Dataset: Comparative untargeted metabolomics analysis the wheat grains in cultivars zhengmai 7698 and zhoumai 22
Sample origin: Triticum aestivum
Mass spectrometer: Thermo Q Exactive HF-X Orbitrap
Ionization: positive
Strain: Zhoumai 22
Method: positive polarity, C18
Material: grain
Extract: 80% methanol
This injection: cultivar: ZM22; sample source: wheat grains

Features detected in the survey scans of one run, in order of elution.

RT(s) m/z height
315 561.194 5.4e6
315 189.064 5.4e6
315 256.191 5.3e6
315 141.057 5.1e6
315 457.255 5.0e6
315 203.082 4.9e6
315 116.062 4.4e6
315 558.143 4.2e6
315 691.292 3.9e6
315 709.811 3.8e6
315 697.281 2.8e7
315 581.150 2.8e7
315 351.203 2.1e7
315 206.095 1.8e7
315 117.070 1.7e7
315 241.105 1.1e7
315 551.224 1.0e7
315 116.050 7.1e6
315 538.192 7.0e6
315 725.277 6.3e6
315 471.111 5.5e6
316 529.240 1.7e7
316 543.169 1.5e7
316 802.328 8.6e6
316 321.192 8.0e6
316 1394.840 7.7e6
316 753.272 7.0e6
316 1395.441 5.8e6
316 603.132 5.0e6
316 1394.639 4.8e6
316 601.260 4.1e6
316 419.152 1.7e7
316 188.083 1.5e7
316 425.178 1.2e7
316 695.265 1.2e7
316 188.055 7.4e6
316 761.275 7.4e6
316 1162.368 7.2e6
316 427.194 6.6e6
316 188.089 6.0e6
316 533.260 5.3e6
316 509.185 4.9e6
316 367.197 4.2e6
316 453.271 4.0e6
316 926.738 4.0e6
317 579.168 1.6e7
317 441.260 1.3e7
317 571.164 1.2e7
317 226.069 9.3e6
317 423.249 7.4e6
317 481.132 6.3e6
317 447.307 5.6e6
317 475.252 5.4e6
317 609.179 5.2e6
317 695.305 5.1e6
317 473.142 4.6e6
317 447.148 4.3e6
317 204.087 4.0e6
317 433.149 4.0e6
318 454.234 2.6e7
318 342.239 1.6e7
318 484.244 9.6e6
318 1162.534 7.9e6
318 555.205 6.9e6
318 695.556 6.5e6
318 1163.201 6.4e6
318 402.140 6.2e6
318 361.111 6.0e6
318 273.085 4.7e6
318 168.124 4.5e6
318 158.082 4.2e6
318 349.183 1.1e7
318 295.115 1.1e7
318 331.100 1.0e7
318 549.158 9.5e6
318 455.152 7.0e6
318 231.171 6.2e6
318 167.031 4.2e6
318 326.121 4.1e6
318 533.147 4.0e6
318 150.077 3.8e6
319 169.050 1.0e7
319 557.185 5.1e6
319 516.198 4.4e6
319 365.121 4.1e6
319 194.081 1.3e7
319 479.174 1.1e7
319 433.328 8.9e6
319 527.174 8.6e6
319 483.148 6.6e6
319 206.043 6.3e6
319 1151.286 5.5e6
319 425.106 5.3e6
319 591.169 4.9e6
319 224.092 4.2e6
319 323.110 3.7e6
320 301.119 2.6e7
320 595.166 2.3e7
320 625.176 2.2e7
320 437.106 1.6e7
